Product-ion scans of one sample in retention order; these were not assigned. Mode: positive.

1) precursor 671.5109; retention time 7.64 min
mz = { 125.0212,321.2402,373.2331,374.2378,375.2414,376.3192 };
y = { 4,15,100,23,4,3 };

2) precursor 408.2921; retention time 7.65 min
mz = { 136.0378,137.0444,152.0336,154.0508,180.0279,204.0652,232.0975,236.0922,390.2598,391.2603 };
y = { 57,9,100,24,15,12,13,13,21,11 };

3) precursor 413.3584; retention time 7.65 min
mz = { 91.0556,151.0747,165.0907,176.0821,177.0910,178.0891,191.1074,203.1067,231.0898,355.2142 };
y = { 7,23,13,8,100,9,24,22,7,13 };

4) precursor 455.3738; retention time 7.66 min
mz = { 109.1029,133.1041,147.1161,159.1157,175.1462,177.1642,191.1773,201.1650,217.1587,437.3369 };
y = { 55,77,75,59,97,69,93,100,53,53 };

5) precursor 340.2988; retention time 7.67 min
mz = { 93.0688,107.0846,109.1004,142.1580,147.1156,172.1311,263.2345,280.2631,281.2657,298.2726 };
y = { 16,21,21,31,23,17,24,65,22,100 };

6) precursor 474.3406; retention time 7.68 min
mz = { 132.0439,134.0593,153.0415,160.0382,178.0488,179.0529,196.0600,197.0614 };
y = { 4,11,6,12,52,5,100,15 };

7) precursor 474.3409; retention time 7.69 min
mz = { 132.0432,134.0585,153.0409,160.0399,178.0491,179.0524,196.0597,197.0631 };
y = { 4,8,5,13,53,6,100,12 };

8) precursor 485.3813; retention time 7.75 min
mz = { 165.0893,187.0745,250.0702,316.2997,317.3064,321.2138,321.2760,322.2756,323.2751,483.3380 };
y = { 4,6,5,5,4,6,100,13,5,5 };

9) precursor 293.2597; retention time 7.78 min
mz = { 95.0846,107.0840,109.1012,119.0846,121.0980,131.0842,135.1162,149.1337,173.1324,243.2091 };
y = { 100,37,54,23,19,26,28,23,23,18 };

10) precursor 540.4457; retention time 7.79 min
mz = { 102.0892,121.0997,123.1154,184.0716,283.2640,284.2676,340.3199,341.3241,342.3292,366.3351 };
y = { 9,3,14,10,38,4,100,25,3,4 };

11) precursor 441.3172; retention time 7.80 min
mz = { 81.0708,133.1029,147.1170,149.0930,159.1147,161.1281,165.0912,187.1492,227.1747,245.1985 };
y = { 30,46,31,33,28,24,100,45,26,30 };

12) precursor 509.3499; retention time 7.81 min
mz = { 151.0756,165.0900,166.0928,187.1097,205.1221,206.1246,245.0486,246.0481,285.0778,286.0829 };
y = { 6,71,8,5,55,7,100,12,30,6 };

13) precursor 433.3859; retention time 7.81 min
mz = { 123.0778,137.0600,151.0749,152.0780,177.0905,191.1052,203.1030,205.1236,221.1188 };
y = { 3,4,100,14,10,13,5,5,3 };

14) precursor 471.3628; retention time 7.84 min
mz = { 100.0765,151.0738,173.0611,177.0561,178.0491,196.0581,321.2789,322.2750,452.3394,469.3308 };
y = { 13,17,25,15,100,95,55,13,14,20 };

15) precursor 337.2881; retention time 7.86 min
mz = { 91.0524,93.0680,95.0840,105.0677,107.0821,109.1000,119.0850,121.1008,133.1012,135.1152 };
y = { 71,78,82,54,49,100,43,84,61,37 };

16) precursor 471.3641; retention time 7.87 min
mz = { 100.0742,152.0805,171.1492,173.0558,178.0482,189.0862,196.0593,321.2751,322.2820,356.3251 };
y = { 6,8,7,14,13,6,41,100,7,11 };

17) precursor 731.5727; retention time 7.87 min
mz = { 376.3164,377.2651,378.2685,379.2708 };
y = { 12,100,21,3 };

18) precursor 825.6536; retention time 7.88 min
mz = { 376.3163,377.2638,377.3199,470.3336,471.3426,472.3461,473.3476 };
y = { 18,5,4,4,100,29,4 };

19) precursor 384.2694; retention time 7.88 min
mz = { 103.0511,110.0582,131.0489,135.0425,136.0489,149.0616,161.0603,163.0737,175.0766,368.3317 };
y = { 4,5,21,100,8,4,12,4,4,5 };

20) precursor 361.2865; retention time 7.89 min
mz = { 81.0708,95.0861,98.9748,109.0970,133.1022,134.9951,136.0370,160.1029,163.1420,199.1248 };
y = { 19,13,100,17,13,23,25,14,12,24 };

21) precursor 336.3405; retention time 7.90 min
mz = { 95.0842,105.0691,107.0847,109.1003,114.0908,119.0838,121.1005,135.1163,147.1144,301.2848 };
y = { 100,46,41,76,23,27,43,27,29,28 };

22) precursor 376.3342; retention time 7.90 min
mz = { 95.0831,107.0851,119.0872,122.0958,149.0070,175.1515,187.0905,211.0289,357.3345,374.3543 };
y = { 58,52,52,48,54,64,49,51,100,51 };

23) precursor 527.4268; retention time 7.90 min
mz = { 98.9746,116.9845,189.1214,198.1269,335.2260,358.2631,358.7636,359.2640,377.2353,378.2390 };
y = { 14,10,91,100,9,58,24,9,40,9 };

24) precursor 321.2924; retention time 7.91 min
mz = { 81.0687,91.0531,93.0687,95.0842,105.0683,107.0846,109.0995,113.0582,119.0840,133.0997 };
y = { 30,70,54,100,64,45,49,33,41,29 };

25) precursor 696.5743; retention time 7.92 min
mz = { 189.1212,198.1266,358.2619,358.7638,359.2650,361.2695,362.2730,377.2355 };
y = { 14,30,98,44,11,100,8,8 };

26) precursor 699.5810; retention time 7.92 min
mz = { 189.1213,198.1267,358.2618,358.7633,359.2644,361.2694,362.2728 };
y = { 5,11,31,18,6,100,22 };

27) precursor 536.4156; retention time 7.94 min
mz = { 189.1207,198.1268,245.0314,263.2386,321.2768,358.2632,377.2356,393.2052,395.2078,396.2133 };
y = { 100,82,31,34,64,38,39,55,41,26 };

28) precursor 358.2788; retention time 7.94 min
mz = { 95.0849,98.9741,109.1000,116.9844,123.1164,134.9938,153.0061,189.1202,198.1265,335.2262 };
y = { 33,100,11,33,12,23,12,41,20,20 };

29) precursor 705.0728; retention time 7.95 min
mz = { 189.1209,198.1270,321.2758,358.2621,358.7637,361.2695,362.2717,367.2800,377.2337,395.2076 };
y = { 36,38,24,100,50,22,21,53,24,22 };

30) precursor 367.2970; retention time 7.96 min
mz = { 93.0650,95.0832,98.9722,109.1001,116.9849,130.9998,149.0070,167.0117,185.0129,337.2054 };
y = { 34,39,83,55,31,100,76,34,32,40 };

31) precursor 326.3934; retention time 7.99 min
mz = { 95.0883,152.0469,184.2067,186.2204,187.2252,224.1855 };
y = { 5,4,7,100,14,4 };

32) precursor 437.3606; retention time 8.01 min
mz = { 95.0844,133.1001,137.1297,149.1306,185.1310,191.1788,199.1478,201.1611,203.1794,213.1618 };
y = { 41,41,38,45,42,59,56,100,47,47 };

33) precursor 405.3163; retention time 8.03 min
mz = { 123.0790,151.0739,152.0784,177.0912,191.1049,205.1218 };
y = { 6,100,11,5,19,5 };

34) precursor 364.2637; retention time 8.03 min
mz = { 108.0432,110.0582,119.0813,133.1004,135.1126,136.0375,137.0423,154.0493,161.1305,346.2337 };
y = { 22,11,11,16,17,100,12,16,10,17 };

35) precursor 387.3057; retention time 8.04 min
mz = { 149.0998,151.0731,163.1117,175.1090,176.0827,177.0891,189.1268,191.1058,192.1079,205.1216 };
y = { 8,34,9,19,11,24,9,100,15,26 };

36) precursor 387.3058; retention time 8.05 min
mz = { 135.0792,151.0746,173.0936,175.1113,177.0898,189.1244,191.1054,192.1095,205.1184,206.1228 };
y = { 5,34,6,17,27,10,100,13,21,6 };

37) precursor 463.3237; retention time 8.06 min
mz = { 137.0934,149.0945,165.0894,166.0949,190.9998,403.2835,404.2754,426.3393 };
y = { 4,9,100,7,4,12,3,4 };

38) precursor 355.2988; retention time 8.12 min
mz = { 95.0842,107.0842,109.0996,119.0840,121.0989,133.0994,147.1159,161.1304,245.2245,263.2357 };
y = { 100,40,77,41,56,46,41,44,65,64 };

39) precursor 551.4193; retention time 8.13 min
mz = { 131.0000,149.0101,167.0208,197.1180,263.2358,319.1930,337.2025,338.2054,355.2124,374.2570 };
y = { 12,20,22,23,13,25,100,16,14,21 };

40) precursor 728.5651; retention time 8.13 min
mz = { 197.1175,206.1236,243.1412,337.2026,374.2558,374.7580,375.2553,377.2634,378.2662,393.2295 };
y = { 14,6,7,17,78,33,14,100,9,5 };

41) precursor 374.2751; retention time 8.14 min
mz = { 95.0837,109.0991,130.9999,149.0114,167.0216,263.2345,319.1905,337.2023,338.2076,355.2109 };
y = { 7,6,11,23,24,6,23,100,20,12 };

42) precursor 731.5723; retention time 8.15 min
mz = { 197.1183,337.2018,374.2556,374.7568,375.2533,377.2632,378.2665,379.2696 };
y = { 5,6,18,9,7,100,23,3 };

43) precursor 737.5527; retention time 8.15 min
mz = { 243.0158,245.2239,263.2346,313.0933,335.1644,337.2733,409.1944,411.1997,412.2093,413.1992 };
y = { 17,38,100,20,59,35,25,52,26,22 };

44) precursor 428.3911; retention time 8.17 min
mz = { 85.0267,86.0312,144.1004,151.0728,177.0892,191.1063,205.1213,311.2942,337.2032,369.2994 };
y = { 100,27,32,26,41,24,32,48,25,33 };

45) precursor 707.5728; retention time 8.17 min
mz = { 353.2633,354.2642,375.2491,376.2497,377.2619,378.2675 };
y = { 43,8,100,29,42,15 };

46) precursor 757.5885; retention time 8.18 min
mz = { 184.0709,349.2037,375.2473,376.2478,377.2603,378.2668,403.2794,404.2832,405.2858,407.2735 };
y = { 11,4,95,30,30,10,100,24,5,6 };

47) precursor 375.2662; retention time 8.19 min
mz = { 98.9732,119.0799,130.9984,136.0359,145.1044,154.0459,173.1315,177.0004,317.1804,337.2080 };
y = { 31,22,38,100,29,58,28,41,42,60 };

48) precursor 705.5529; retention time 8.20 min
mz = { 353.2627,354.2701,375.2469,376.2509,377.2630 };
y = { 16,5,100,25,21 };

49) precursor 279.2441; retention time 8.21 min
mz = { 91.0525,93.0695,95.0839,105.0699,109.1005,121.0978,123.1146,131.0849,135.1139,145.1022 };
y = { 22,15,100,23,75,15,20,24,23,15 };

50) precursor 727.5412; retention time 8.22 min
mz = { 375.2471,376.2505,377.2635 };
y = { 100,18,16 };

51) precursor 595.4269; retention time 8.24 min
mz = { 109.0998,159.0986,165.0904,315.2176,317.1765,318.1807,335.1869,336.1886,339.2862,593.4476 };
y = { 6,8,7,5,100,12,82,15,11,5 };

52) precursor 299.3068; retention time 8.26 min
mz = { 79.0529,81.0685,94.0767,95.0844,96.0855,97.1003,109.0987,111.1145,123.1159,137.1327 };
y = { 5,20,7,100,5,9,48,5,15,6 };

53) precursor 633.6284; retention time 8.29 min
mz = { 95.0838,97.0989,109.0995,111.1153,123.1147,125.1299,137.1307,263.2704,281.2815,299.2919 };
y = { 94,27,100,43,74,22,42,52,59,39 };

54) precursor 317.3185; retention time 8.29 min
mz = { 79.0536,81.0678,93.0678,95.0831,96.0876,97.0997,107.0845,109.0993,123.1154,137.1308 };
y = { 5,18,6,100,6,6,3,54,11,4 };

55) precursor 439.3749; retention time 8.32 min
mz = { 107.0824,109.0999,121.1003,133.0981,163.1490,189.1631,191.1778,201.1631,203.1775,205.1934 };
y = { 18,32,31,18,20,59,42,31,100,22 };

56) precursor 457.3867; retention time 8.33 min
mz = { 119.0829,147.1155,163.1454,177.1631,189.1610,191.1770,192.1803,203.1768,204.1806,249.1790 };
y = { 12,10,9,8,27,70,9,100,11,11 };

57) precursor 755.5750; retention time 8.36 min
mz = { 374.2986,375.2468,375.3022,376.2490,377.2597,399.2465,401.2620,402.2620,403.2776,404.2836 };
y = { 100,94,27,22,5,7,14,5,54,15 };

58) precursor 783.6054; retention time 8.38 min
mz = { 184.0702,374.2994,375.2464,401.2614,403.2779,404.2811,405.2842,433.2536 };
y = { 3,6,3,10,100,26,4,5 };

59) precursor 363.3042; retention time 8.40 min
mz = { 105.0689,119.0830,131.0833,133.0990,135.1144,145.0989,147.1147,159.1151,189.1619,285.2559 };
y = { 69,73,56,100,53,83,70,50,59,81 };

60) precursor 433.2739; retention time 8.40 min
mz = { 95.0774,107.0835,109.0974,149.1329,151.0726,163.1100,165.0878,191.1022,373.2321,374.2378 };
y = { 14,13,11,10,93,9,30,16,100,21 };

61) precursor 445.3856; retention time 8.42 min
mz = { 137.0943,165.0888,166.0931,177.0888,189.0888,203.1040 };
y = { 5,100,11,6,4,15 };

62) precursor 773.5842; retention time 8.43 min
mz = { 343.2562,393.2561,394.2602,395.2611,401.2601,402.2616,403.2765,404.2807,405.2845 };
y = { 3,86,24,3,22,4,100,26,3 };

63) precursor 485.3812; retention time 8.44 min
mz = { 114.0894,165.0925,167.0559,187.0330,225.0520,227.0372,321.2707,354.3043,356.3271,482.3694 };
y = { 100,26,27,40,29,40,50,29,32,35 };

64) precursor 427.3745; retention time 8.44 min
mz = { 137.0945,149.0943,151.0725,165.0888,166.0904,177.0872,189.0883,203.1036,204.1068,410.2981 };
y = { 10,23,10,100,10,15,34,76,16,11 };

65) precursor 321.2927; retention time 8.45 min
mz = { 95.0475,96.0527,105.0703,107.0835,109.1004,113.0576,114.0609,133.1009,145.0961,239.1980 };
y = { 30,7,6,12,10,100,11,6,7,12 };

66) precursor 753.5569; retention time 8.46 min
mz = { 125.0184,374.2973,375.2467,376.2487,401.2609,402.2646,403.2744 };
y = { 4,3,89,21,100,22,13 };

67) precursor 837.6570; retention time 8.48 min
mz = { 184.0707,374.2986,375.2452,376.2544,393.2581,401.2654,484.3511,485.1419,485.3559,486.3607 };
y = { 5,9,12,10,6,4,15,4,100,15 };

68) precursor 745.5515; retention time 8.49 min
mz = { 125.0194,375.2466,376.2508,393.2566,394.2607,395.2648 };
y = { 3,100,22,88,19,3 };

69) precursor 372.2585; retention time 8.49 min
mz = { 95.0483,95.0827,109.0980,113.0575,121.0983,135.1113,293.2490,331.1899,349.2016,367.2108 };
y = { 29,56,50,100,25,32,33,28,62,27 };

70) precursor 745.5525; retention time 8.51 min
mz = { 125.0190,375.2455,376.2486,393.2559,394.2599 };
y = { 4,100,24,92,22 };

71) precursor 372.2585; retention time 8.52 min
mz = { 95.0820,107.0845,109.0986,113.0587,121.0980,135.1133,137.1288,251.2340,293.2433,349.2042 };
y = { 100,22,51,39,15,25,13,22,18,15 };

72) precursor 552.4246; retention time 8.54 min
mz = { 104.1052,124.9944,159.0983,162.9870,173.1387,184.0708,185.0728 };
y = { 13,3,4,3,3,100,7 };

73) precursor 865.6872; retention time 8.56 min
mz = { 227.1013,321.2704,403.2772,404.2785,483.3376,484.3462,485.3533,486.3564,487.3578 };
y = { 5,7,30,10,12,23,100,26,4 };

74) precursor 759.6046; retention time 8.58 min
mz = { 184.0695,185.0774,379.2764,380.2828,401.2627,402.2650,403.2758,404.2835,405.2855,406.2961 };
y = { 24,3,32,10,19,7,100,29,10,3 };

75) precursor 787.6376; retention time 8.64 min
mz = { 184.0710,401.2622,402.2666,403.2693,405.2924,406.2956,407.3018 };
y = { 11,18,17,4,100,28,3 };

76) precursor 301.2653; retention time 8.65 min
mz = { 91.0515,93.0682,95.0462,95.0828,105.0665,107.0458,117.0672,119.0820,145.0982,157.1004 };
y = { 31,18,100,31,29,23,18,30,19,20 };

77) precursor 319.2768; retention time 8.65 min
mz = { 91.0522,93.0674,95.0474,95.0838,105.0676,107.0826,117.0679,119.0829,135.1141,145.0981 };
y = { 63,62,54,71,100,66,54,53,51,45 };

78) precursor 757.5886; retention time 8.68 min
mz = { 301.2467,375.2162,379.2780,380.2811,398.2524,398.7549,401.2612,402.2650,403.2672 };
y = { 4,4,26,7,9,5,100,29,4 };

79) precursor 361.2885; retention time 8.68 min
mz = { 91.0527,93.0686,95.0470,95.0837,105.0678,107.0471,117.0675,121.0630,131.0827,135.0775 };
y = { 11,13,100,15,11,24,10,12,12,13 };

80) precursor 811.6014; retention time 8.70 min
mz = { 401.2603,402.2686,433.2873,434.2914,435.2946 };
y = { 22,4,100,26,4 };

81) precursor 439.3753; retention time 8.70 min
mz = { 121.1001,133.0978,135.1154,147.1144,149.1311,189.1610,191.1774,201.1624,203.1766,205.1923 };
y = { 14,13,16,15,19,54,54,16,100,21 };

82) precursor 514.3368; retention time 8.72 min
mz = { 160.0360,178.0477,196.0590,238.0685,256.2633,283.2613,354.2426,372.2480,412.2817,413.2852 };
y = { 33,100,27,54,39,31,27,70,61,25 };

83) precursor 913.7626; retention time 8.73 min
mz = { 163.1456,191.1765,192.1804,203.1760,205.1926,249.1807,411.3560,412.3616,439.3532,440.3545 };
y = { 14,100,13,46,18,34,69,22,70,27 };

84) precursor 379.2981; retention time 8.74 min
mz = { 95.0845,100.0766,109.1020,110.1054,113.0568,149.0891,185.1279,311.1891,312.1907 };
y = { 36,34,49,43,100,35,43,68,33 };

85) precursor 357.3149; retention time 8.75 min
mz = { 81.0679,93.0682,95.0837,107.0840,109.0986,121.0987,123.1170,135.1171,137.1285,149.1305 };
y = { 11,21,100,19,54,14,20,27,10,14 };

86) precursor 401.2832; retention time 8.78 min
mz = { 93.0706,95.0471,113.0577,114.0595,125.0184,299.2320,333.2037,357.2068,375.2165,376.2208 };
y = { 13,15,100,10,34,12,9,12,13,17 };

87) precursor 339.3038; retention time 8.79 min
mz = { 81.0684,91.0528,93.0674,95.0830,96.0865,107.0815,109.0989,121.0990,123.1164,135.1144 };
y = { 13,13,24,100,10,13,84,47,23,42 };

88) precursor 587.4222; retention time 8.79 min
mz = { 113.0580,209.1165,218.1225,219.0149,357.2067,375.2174,376.2221,398.2538,398.7529,417.2265 };
y = { 44,94,100,21,24,88,21,32,18,26 };

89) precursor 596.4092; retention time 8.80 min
mz = { 113.0570,187.0238,301.2487,302.2520,319.2594,333.1684,334.1739,335.1637,373.1783,435.1973 };
y = { 44,28,100,21,23,80,28,35,36,38 };

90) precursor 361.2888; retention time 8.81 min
mz = { 91.0516,95.0469,95.0846,105.0675,107.0467,107.0846,119.0837,131.0841,133.0998,145.0983 };
y = { 23,100,23,21,37,21,20,24,17,25 };

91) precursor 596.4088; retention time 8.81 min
mz = { 113.0581,187.0241,235.0622,301.2491,302.2527,333.1696,334.1736,335.1659,373.1790,435.1985 };
y = { 62,25,22,100,23,84,29,32,41,36 };

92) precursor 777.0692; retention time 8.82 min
mz = { 209.1172,218.1227,398.2538,398.7553,401.2617,402.2649 };
y = { 4,5,15,8,100,16 };

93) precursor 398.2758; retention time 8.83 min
mz = { 95.0468,98.9748,113.0581,133.0987,209.1159,333.2071,357.2054,361.2007,375.2169,376.2202 };
y = { 20,32,100,12,22,29,26,13,81,13 };

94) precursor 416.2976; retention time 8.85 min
mz = { 136.0369,152.0323,154.0481,180.0284,204.0651,218.0790,222.0747,232.0944,236.0884,250.1048 };
y = { 100,72,25,14,19,17,17,15,23,14 };

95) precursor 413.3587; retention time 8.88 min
mz = { 136.0369,151.0736,152.0321,154.0465,191.1039,204.0649,218.0787,232.0930,246.1095,264.1176 };
y = { 100,29,46,21,12,13,18,15,13,15 };

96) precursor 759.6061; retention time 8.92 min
mz = { 377.2623,378.2651,379.2687,405.2933,406.2965 };
y = { 100,23,3,79,20 };

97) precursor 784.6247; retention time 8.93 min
mz = { 401.2620,402.2660,405.2931,406.2964 };
y = { 18,5,100,12 };

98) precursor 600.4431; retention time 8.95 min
mz = { 145.0988,157.0985,159.1144,165.0880,171.1141,185.1298,203.1405,221.1516,303.1930,352.2373 };
y = { 53,57,52,73,52,46,57,100,55,67 };

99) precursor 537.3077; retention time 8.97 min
mz = { 422.2445,435.2507,436.2559,437.2655,508.2496,509.2852,510.2885,511.2906,521.2499,522.2529 };
y = { 9,18,10,25,8,100,25,12,9,17 };

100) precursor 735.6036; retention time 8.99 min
mz = { 376.2680,377.2626,378.2653,379.2773,380.2810 };
y = { 5,34,11,100,25 };

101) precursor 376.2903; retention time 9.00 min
mz = { 112.0267,130.9988,149.0092,167.0239,223.0455,321.2090,339.2181,340.2199,357.2256,358.2297 };
y = { 17,27,45,17,39,28,100,43,43,16 };

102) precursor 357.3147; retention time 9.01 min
mz = { 93.0662,95.0844,107.0835,109.0988,121.0990,135.1145,149.1316,247.2386,265.2497,339.2825 };
y = { 34,84,55,36,100,71,44,54,41,34 };

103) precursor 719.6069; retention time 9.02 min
mz = { 363.2838,364.2907,365.2914,377.2634,378.2635,379.2770,380.2730,405.2944 };
y = { 100,20,3,29,7,29,5,4 };

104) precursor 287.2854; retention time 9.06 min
mz = { 91.0533,95.0837,105.0681,107.0835,119.0835,121.0993,133.0991,135.1149,147.1158,161.1299 };
y = { 75,67,74,91,75,100,74,84,52,59 };

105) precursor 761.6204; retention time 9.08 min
mz = { 377.2618,378.2658,379.2776,380.2816,405.2933,406.2966,407.2998 };
y = { 23,6,43,9,100,26,3 };

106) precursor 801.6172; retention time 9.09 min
mz = { 359.2497,405.2930,406.2981,416.2745,419.2733,420.2761,421.2784 };
y = { 4,58,13,5,100,23,5 };

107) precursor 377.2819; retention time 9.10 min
mz = { 91.0533,93.0650,116.9845,121.0981,125.0194,133.1008,135.1123,145.0995,177.0034,335.1675 };
y = { 80,62,55,60,50,100,74,77,61,52 };

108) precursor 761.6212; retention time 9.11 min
mz = { 184.0711,377.2624,378.2656,379.2770,380.2826,401.2614,402.2681,405.2940,406.2981,407.2995 };
y = { 3,72,17,28,6,6,6,100,24,3 };

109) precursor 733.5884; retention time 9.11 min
mz = { 377.2624,378.2656,379.2765,380.2810 };
y = { 100,23,24,4 };

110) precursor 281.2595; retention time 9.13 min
mz = { 91.0519,93.0674,95.0838,105.0679,107.0837,109.0990,119.0842,121.0981,133.0987,147.1151 };
y = { 47,35,100,41,56,81,64,34,68,49 };

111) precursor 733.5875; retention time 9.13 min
mz = { 319.2572,377.2626,378.2667,379.2777,380.2789 };
y = { 7,100,22,20,6 };

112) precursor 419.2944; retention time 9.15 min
mz = { 105.0703,110.0555,125.0163,135.1115,136.0359,251.1067,359.2518,360.2586,416.3072,417.3067 };
y = { 13,12,11,12,36,11,100,14,19,29 };

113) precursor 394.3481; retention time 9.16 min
mz = { 86.0940,93.0671,95.0833,105.0679,107.0834,109.1002,121.0993,132.0994,133.0993,147.1136 };
y = { 78,17,32,14,17,19,19,100,32,14 };

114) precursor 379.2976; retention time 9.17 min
mz = { 95.0464,109.1019,122.1057,133.1006,147.1095,177.1625,183.0267,185.0182,339.2130,377.2693 };
y = { 100,45,50,45,62,45,53,53,58,45 };

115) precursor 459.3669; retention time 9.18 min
mz = { 137.0929,149.0935,163.1115,165.0892,166.0931,175.1103,177.0866,191.1054,203.1065,205.1193 };
y = { 8,19,9,100,15,8,17,16,13,30 };

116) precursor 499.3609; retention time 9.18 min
mz = { 109.0993,119.0881,194.9709,205.9834,243.2175,265.0483,275.1945,481.3242,482.3179,497.3261 };
y = { 90,100,83,85,77,99,77,97,85,90 };

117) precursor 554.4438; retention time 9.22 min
mz = { 149.0093,167.0215,223.0454,244.1478,321.2070,339.2176,340.2205,357.2269,376.2736,395.2440 };
y = { 17,15,24,19,18,100,25,32,16,21 };

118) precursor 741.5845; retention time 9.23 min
mz = { 210.1259,265.2495,339.2850,355.1884,379.2792,380.2837,388.2705,388.7703,413.2154,415.2116 };
y = { 31,56,34,20,71,32,100,29,77,30 };

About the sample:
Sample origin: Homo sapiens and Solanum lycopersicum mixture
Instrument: maXis
Preparation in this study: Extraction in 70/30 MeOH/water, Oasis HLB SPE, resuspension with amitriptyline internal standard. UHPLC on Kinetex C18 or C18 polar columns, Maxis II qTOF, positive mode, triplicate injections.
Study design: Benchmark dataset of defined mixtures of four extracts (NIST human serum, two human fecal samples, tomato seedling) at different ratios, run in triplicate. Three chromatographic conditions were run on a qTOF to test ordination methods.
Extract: 70/30 methanol/water, SPE Oasis HLB
Material: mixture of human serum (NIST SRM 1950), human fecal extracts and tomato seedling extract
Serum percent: 25
Data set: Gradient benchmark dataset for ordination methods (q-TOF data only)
